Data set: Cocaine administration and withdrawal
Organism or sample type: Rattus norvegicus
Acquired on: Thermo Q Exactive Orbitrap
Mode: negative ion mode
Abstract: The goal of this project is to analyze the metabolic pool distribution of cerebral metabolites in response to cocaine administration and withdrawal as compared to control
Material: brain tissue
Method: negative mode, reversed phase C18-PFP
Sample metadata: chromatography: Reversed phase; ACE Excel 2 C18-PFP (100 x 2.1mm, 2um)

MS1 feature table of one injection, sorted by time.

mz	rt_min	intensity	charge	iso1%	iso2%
531.4	5.72	9.8e3	-	-	-
920.6	5.72	9.1e3	-	-	-
495.5	5.72	7.1e3	-	-	-
825.1	5.72	6.5e3	-	-	-
498.7	5.72	6.4e3	-	-	-
684.5	5.72	6.3e3	-	-	-
571.1	5.72	5.9e3	-	-	-
508.7	5.72	5.6e3	-	-	-
959.3	5.73	2.1e4	-	-	-
335.5	5.73	1.7e4	-	-	-
543.5	5.73	1.6e4	1	49	-
892.5	5.73	1.2e4	-	-	-
798.1	5.73	1.1e4	-	-	-
881.3	5.73	9.5e3	-	-	-
622.7	5.73	8.0e3	-	-	-
685.2	5.73	7.6e3	-	-	-
500.3	5.73	7.1e3	-	-	-
813.8	5.73	7.1e3	-	-	-
575.6	5.73	6.8e3	-	-	-
695.5	5.73	3.7e4	1	37	25
729.8	5.73	1.9e4	-	-	-
845.7	5.73	1.7e4	-	-	-
588.3	5.73	1.1e4	-	-	-
704.6	5.73	8.4e3	-	-	-
681.1	5.73	7.6e3	-	-	-
793.8	5.73	7.0e3	-	-	-
573.8	5.73	6.7e3	-	-	-
741.4	5.73	5.6e3	-	-	-
710.8	5.74	1.2e4	1	54	-
400.7	5.74	1.1e4	-	-	-
545.3	5.74	6.9e3	-	-	-
948.8	5.74	6.6e3	-	-	-
603.1	5.74	6.3e3	-	-	-
187.1	5.74	6.0e3	-	-	-
657.6	5.74	5.9e3	-	-	-
587.7	5.74	5.7e3	-	-	-
983.1	5.74	5.7e3	-	-	-
859.6	5.75	3.4e4	-	-	-
693.4	5.75	2.8e4	1	55	-
732.5	5.75	1.4e4	1	50	-
882.8	5.75	1.3e4	-	-	-
845.1	5.75	1.2e4	-	-	-
953.2	5.75	1.2e4	-	-	-
393.1	5.75	1.1e4	-	-	-
871.5	5.75	1.0e4	-	-	-
709.7	5.75	1.0e4	-	-	-
357.3	5.75	9.5e3	-	-	-
636.7	5.75	9.4e3	-	-	-
705.7	5.75	7.8e3	-	-	-
828.7	5.75	7.7e3	-	-	-
497.5	5.75	7.4e3	-	-	-
459.4	5.76	2.8e4	1	45	-
977.8	5.76	1.7e4	-	-	-
685.8	5.76	1.3e4	-	-	-
496.4	5.76	1.1e4	-	-	-
666.9	5.76	1.0e4	-	-	-
714.5	5.76	9.8e3	-	-	-
476.5	5.76	9.5e3	-	-	-
225.2	5.76	9.2e3	-	-	-
893.8	5.76	8.3e3	-	-	-
624.6	5.76	5.5e3	-	-	-
726.7	5.76	3.4e4	-	-	-
663.9	5.76	2.2e4	-	-	-
564.2	5.76	2.0e4	-	-	-
417.5	5.76	1.9e4	-	-	-
630.7	5.76	1.8e4	-	-	-
955.8	5.76	1.6e4	-	-	-
915.3	5.76	1.6e4	-	-	-
433.4	5.76	1.4e4	-	-	-
914.2	5.76	1.2e4	-	-	-
601.8	5.76	1.2e4	-	-	-
854.6	5.76	7.3e3	-	-	-
826.0	5.76	5.9e3	-	-	-
450.8	5.76	5.9e3	-	-	-
493.5	5.76	5.5e3	-	-	-
437.6	5.76	5.5e3	-	-	-
324.4	5.76	5.4e3	-	-	-
467.4	5.76	5.4e3	-	-	-
406.4	5.77	2.9e4	-	-	-
316.3	5.77	1.5e4	-	-	-
405.5	5.77	1.4e4	-	-	-
421.3	5.77	1.3e4	-	-	-
837.5	5.77	1.2e4	-	-	-
880.0	5.77	1.1e4	-	-	-
473.4	5.77	1.1e4	-	-	-
519.5	5.77	9.9e3	-	-	-
323.4	5.77	9.3e3	-	-	-
492.4	5.77	9.0e3	-	-	-
804.8	5.77	8.7e3	-	-	-
970.3	5.77	8.4e3	-	-	-
616.7	5.77	8.0e3	-	-	-
795.4	5.77	7.9e3	-	-	-
743.7	5.77	7.1e3	-	-	-
802.9	5.77	6.9e3	-	-	-
755.9	5.77	6.1e3	-	-	-
857.0	5.78	3.1e4	-	-	-
885.4	5.78	2.3e4	-	-	-
954.2	5.78	1.7e4	-	-	-
501.4	5.78	1.6e4	-	-	-
971.1	5.78	1.4e4	1	54	-
938.0	5.78	1.3e4	-	-	-
909.0	5.78	1.3e4	-	-	-
666.0	5.78	1.3e4	-	-	-
791.6	5.78	1.2e4	-	-	-
991.7	5.78	9.5e3	-	-	-
797.4	5.78	8.9e3	-	-	-
161.1	5.78	8.5e3	-	-	-
434.5	5.78	8.4e3	-	-	-
414.6	5.78	7.9e3	-	-	-
239.2	5.78	7.6e3	-	-	-
813.5	5.78	7.2e3	-	-	-
491.6	5.78	6.9e3	-	-	-
373.4	5.78	6.6e3	-	-	-
750.7	5.78	6.0e3	-	-	-
361.3	5.78	5.8e3	-	-	-
760.6	5.79	2.6e4	-	-	-
985.9	5.79	1.4e4	1	71	-
535.6	5.79	9.3e3	-	-	-
538.7	5.79	5.6e3	-	-	-
980.8	5.79	2.7e4	-	-	-
731.4	5.79	2.3e4	-	-	-
314.2	5.79	2.0e4	-	-	-
923.5	5.79	1.4e4	-	-	-
963.7	5.79	1.2e4	-	-	-
925.2	5.79	1.1e4	-	-	-
823.6	5.79	1.1e4	1	77	-
827.6	5.79	9.8e3	-	-	-
944.3	5.79	7.3e3	-	-	-
996.0	5.79	7.2e3	-	-	-
867.7	5.79	6.2e3	-	-	-
998.0	5.79	6.2e3	-	-	-
721.5	5.79	6.0e3	-	-	-
682.9	5.80	1.9e4	-	-	-
837.3	5.80	1.7e4	1	57	-
882.5	5.80	1.4e4	-	-	-
914.7	5.80	1.2e4	-	-	-
709.3	5.80	1.0e4	-	-	-
167.0	5.80	8.5e3	-	-	-
969.4	5.80	7.8e3	-	-	-
840.6	5.80	6.4e3	-	-	-
989.9	5.80	6.3e3	-	-	-
741.6	5.80	5.9e3	-	-	-
394.1	5.80	2.8e4	-	-	-
917.3	5.80	1.7e4	-	-	-
382.4	5.80	1.2e4	-	-	-
977.3	5.80	1.1e4	-	-	-
627.5	5.80	1.0e4	-	-	-
282.3	5.80	1.0e4	-	-	-
962.5	5.80	9.8e3	-	-	-
438.5	5.80	8.7e3	-	-	-
201.1	5.80	8.2e3	-	-	-
951.9	5.80	7.9e3	-	-	-
712.5	5.80	6.5e3	-	-	-
742.4	5.80	5.9e3	-	-	-
291.3	5.81	1.9e4	1	19	-
638.9	5.81	1.4e4	-	-	-
352.3	5.81	1.3e4	-	-	-
774.7	5.81	1.1e4	-	-	-
762.5	5.81	1.0e4	1	66	-
675.6	5.81	9.7e3	-	-	-
716.7	5.81	7.5e3	-	-	-
349.5	5.81	6.1e3	-	-	-
781.5	5.81	5.5e3	-	-	-
956.2	5.82	2.8e4	-	-	-
382.9	5.82	2.0e4	-	-	-
428.7	5.82	1.6e4	-	-	-
384.4	5.82	1.4e4	-	-	-
227.2	5.82	1.3e4	-	-	-
385.6	5.82	1.3e4	-	-	-
819.5	5.82	1.1e4	-	-	-
183.3	5.82	1.0e4	-	-	-
933.2	5.82	9.7e3	-	-	-
869.6	5.82	9.3e3	-	-	-
273.2	5.82	9.2e3	-	-	-
676.7	5.82	8.8e3	-	-	-
976.5	5.82	8.6e3	-	-	-
788.6	5.82	6.7e3	-	-	-
630.1	5.82	6.7e3	-	-	-
482.5	5.82	6.5e3	-	-	-
910.2	5.83	1.9e4	-	-	-
664.5	5.83	1.6e4	-	-	-
946.1	5.83	1.4e4	-	-	-
918.9	5.83	1.3e4	-	-	-
812.8	5.83	1.1e4	-	-	-
927.0	5.83	9.1e3	-	-	-
443.4	5.83	8.6e3	-	-	-
682.4	5.83	8.4e3	-	-	-
556.2	5.83	7.9e3	-	-	-
523.5	5.83	7.7e3	1	52	-
254.6	5.83	7.1e3	-	-	-
457.4	5.83	6.6e3	-	-	-
280.4	5.83	5.9e3	-	-	-
955.1	5.83	1.8e4	-	-	-
968.2	5.83	1.4e4	-	-	-
944.7	5.83	1.3e4	-	-	-
820.7	5.83	9.6e3	-	-	-
663.7	5.83	8.3e3	-	-	-
866.5	5.83	7.6e3	-	-	-
385.0	5.83	7.2e3	-	-	-
819.1	5.83	6.8e3	-	-	-
952.4	5.84	1.5e4	-	-	-
871.1	5.84	1.4e4	-	-	-
519.7	5.84	1.3e4	-	-	-
679.3	5.84	1.1e4	-	-	-
507.5	5.84	8.7e3	-	-	-
792.8	5.84	8.7e3	1	77	-
449.5	5.84	7.1e3	-	-	-
348.4	5.84	7.0e3	-	-	-
784.2	5.84	5.8e3	-	-	-
525.4	5.84	5.5e3	-	-	-
684.7	5.84	5.5e3	-	-	-
400.0	5.85	2.2e4	-	-	-
910.0	5.85	2.2e4	-	-	-
631.7	5.85	1.6e4	-	-	-
729.7	5.85	1.6e4	-	-	-
970.0	5.85	1.1e4	-	-	-
341.3	5.85	1.1e4	-	-	-
920.9	5.85	9.4e3	-	-	-
461.6	5.85	9.0e3	-	-	-
997.0	5.85	8.1e3	-	-	-
498.7	5.85	7.1e3	-	-	-
995.9	5.85	6.7e3	-	-	-
512.6	5.85	6.7e3	-	-	-
991.7	5.86	1.3e4	1	77	-
955.4	5.86	1.3e4	-	-	-
786.5	5.86	1.3e4	-	-	-
762.7	5.86	8.6e3	-	-	-
797.8	5.86	7.6e3	-	-	-
907.3	5.86	7.4e3	-	-	-
805.5	5.86	7.1e3	-	-	-
816.3	5.86	6.9e3	-	-	-
608.7	5.86	6.1e3	-	-	-
960.0	5.86	2.0e4	1	67	-
356.3	5.86	1.5e4	-	-	-
970.9	5.86	1.3e4	-	-	-
822.5	5.86	1.2e4	-	-	-
893.8	5.86	1.2e4	-	-	-
846.4	5.86	1.2e4	-	-	-
935.7	5.86	1.2e4	1	55	-
87.0	5.86	9.1e3	-	-	-
441.4	5.86	8.2e3	-	-	-
706.0	5.86	7.0e3	-	-	-
264.7	5.86	6.9e3	-	-	-
775.6	5.86	6.3e3	-	-	-
467.5	5.86	6.1e3	-	-	-
691.2	5.87	1.1e4	-	-	-
931.4	5.87	1.1e4	-	-	-
452.6	5.87	1.0e4	1	41	-
639.2	5.87	1.0e4	1	51	-
706.5	5.87	9.7e3	-	-	-
948.4	5.87	8.2e3	-	-	-
988.9	5.87	7.4e3	-	-	-
818.3	5.87	7.1e3	-	-	-
228.4	5.87	6.7e3	-	-	-
957.7	5.88	3.8e4	-	-	-
980.1	5.88	2.8e4	-	-	-
864.3	5.88	1.8e4	-	-	-
986.2	5.88	1.6e4	-	-	-
846.9	5.88	1.4e4	-	-	-
838.5	5.88	1.4e4	-	-	-
787.5	5.88	1.2e4	-	-	-
826.4	5.88	1.2e4	-	-	-
919.6	5.88	1.2e4	-	-	-
941.8	5.88	1.2e4	-	-	-
943.8	5.88	1.2e4	-	-	-
973.7	5.88	1.2e4	-	-	-
983.0	5.88	9.9e3	-	-	-
606.7	5.88	8.1e3	-	-	-
682.6	5.88	7.8e3	-	-	-
799.5	5.88	7.0e3	-	-	-
994.5	5.88	6.6e3	-	-	-
998.6	5.88	6.4e3	-	-	-
326.3	5.88	1.7e4	-	-	-
870.1	5.88	1.4e4	-	-	-
751.7	5.88	1.4e4	-	-	-
604.8	5.88	1.4e4	-	-	-
868.8	5.88	1.2e4	-	-	-
974.3	5.88	1.1e4	-	-	-
853.6	5.88	9.9e3	-	-	-
828.5	5.88	9.2e3	-	-	-
747.9	5.88	9.1e3	-	-	-
827.8	5.88	8.3e3	-	-	-
466.5	5.88	7.3e3	-	-	-
804.5	5.88	6.5e3	-	-	-
638.1	5.88	6.3e3	-	-	-
671.6	5.88	6.0e3	-	-	-
979.8	5.89	2.1e4	-	-	-
929.5	5.89	1.3e4	-	-	-
961.0	5.89	1.3e4	-	-	-
85.0	5.89	1.1e4	-	-	-
662.7	5.89	9.2e3	-	-	-
687.3	5.89	8.4e3	-	-	-
169.1	5.89	8.1e3	-	-	-
951.4	5.89	7.6e3	-	-	-
995.4	5.89	7.2e3	-	-	-
389.2	5.89	5.7e3	-	-	-
978.4	5.90	2.9e4	-	-	-
596.1	5.90	2.3e4	1	37	-
955.9	5.90	2.2e4	-	-	-
911.2	5.90	1.7e4	-	-	-
884.5	5.90	1.5e4	-	-	-
742.6	5.90	1.4e4	-	-	-
927.5	5.90	1.4e4	-	-	-
940.3	5.90	1.2e4	-	-	-
923.0	5.90	1.0e4	-	-	-
933.8	5.90	9.7e3	-	-	-
378.2	5.90	7.2e3	-	-	-
603.8	5.90	6.1e3	-	-	-
956.6	5.90	3.4e4	-	-	-
368.3	5.90	3.0e4	-	-	-
582.2	5.90	2.1e4	-	-	-
730.5	5.90	2.0e4	-	-	-
674.7	5.90	1.7e4	-	-	-
369.5	5.90	1.7e4	-	-	-
985.4	5.90	1.5e4	-	-	-
689.7	5.90	1.5e4	-	-	-
983.7	5.90	1.1e4	-	-	-
989.7	5.90	7.8e3	-	-	-
820.2	5.90	7.7e3	-	-	-
461.2	5.90	7.2e3	-	-	-
656.9	5.90	6.1e3	-	-	-
844.6	5.90	5.9e3	-	-	-
243.1	5.90	5.5e3	-	-	-
337.4	5.91	2.2e4	-	-	-
382.5	5.91	1.8e4	1	36	-
719.6	5.91	1.7e4	-	-	-
926.3	5.91	1.3e4	-	-	-
688.2	5.91	1.3e4	-	-	-
666.6	5.91	1.1e4	-	-	-
523.4	5.91	8.0e3	-	-	-
694.4	5.91	7.6e3	-	-	-
707.5	5.91	7.5e3	-	-	-
882.2	5.91	7.0e3	-	-	-
770.7	5.91	5.8e3	-	-	-
964.0	5.91	5.6e3	-	-	-
109.0	5.91	5.4e3	-	-	-
556.2	5.92	2.8e4	1	39	23
892.2	5.92	1.7e4	1	60	-
985.9	5.92	1.6e4	-	-	-
946.2	5.92	1.3e4	-	-	-
932.3	5.92	1.2e4	-	-	-
880.4	5.92	1.0e4	-	-	-
639.7	5.92	6.4e3	-	-	-
602.5	5.92	5.8e3	-	-	-
570.0	5.93	2.7e4	1	32	-
557.5	5.93	1.1e4	-	-	-
920.7	5.93	1.0e4	-	-	-
934.6	5.93	1.0e4	-	-	-
869.4	5.93	9.7e3	-	-	-
493.4	5.93	9.0e3	-	-	-
699.7	5.93	8.1e3	-	-	-
948.1	5.93	8.0e3	-	-	-
733.7	5.93	7.8e3	-	-	-
381.5	5.93	7.8e3	-	-	-
473.3	5.93	7.7e3	-	-	-
644.7	5.93	5.8e3	-	-	-
352.8	5.93	3.2e4	1	26	21
871.7	5.93	1.7e4	-	-	-
416.1	5.93	1.5e4	-	-	-
930.3	5.93	1.5e4	-	-	-
917.1	5.93	1.3e4	-	-	-
941.3	5.93	1.3e4	-	-	-
774.5	5.93	1.2e4	-	-	-
341.2	5.93	1.1e4	-	-	-
795.8	5.93	1.1e4	-	-	-
542.0	5.93	1.1e4	-	-	-
870.6	5.93	1.0e4	-	-	-
241.2	5.93	1.0e4	-	-	-
908.5	5.93	9.6e3	-	-	-
972.9	5.93	9.6e3	-	-	-
744.1	5.93	8.4e3	-	-	-
969.5	5.93	8.0e3	-	-	-
765.9	5.93	5.8e3	-	-	-
976.2	5.94	1.8e4	-	-	-
823.6	5.94	1.0e4	-	-	-
512.5	5.94	9.6e3	-	-	-
668.6	5.94	9.5e3	-	-	-
606.0	5.94	5.9e3	-	-	-
478.5	5.94	5.5e3	-	-	-
661.7	5.95	2.6e4	-	-	-
994.1	5.95	1.3e4	-	-	-
538.5	5.95	1.2e4	1	56	-
748.6	5.95	1.1e4	1	65	-
745.2	5.95	1.0e4	-	-	-
970.7	5.95	9.3e3	-	-	-
686.6	5.95	9.2e3	-	-	-
822.9	5.95	9.1e3	-	-	-
293.2	5.95	7.5e3	-	-	-
418.5	5.95	6.5e3	-	-	-
957.1	5.95	3.5e4	-	-	-
959.7	5.95	3.2e4	-	-	-
979.9	5.95	2.5e4	1	83	-
911.6	5.95	2.0e4	-	-	-
986.8	5.95	1.8e4	-	-	-
299.3	5.95	1.7e4	1	32	-
992.2	5.95	1.2e4	-	-	-
824.5	5.95	1.1e4	-	-	-
474.6	5.95	9.2e3	-	-	-
451.4	5.95	8.2e3	-	-	-
827.4	5.95	7.0e3	-	-	-
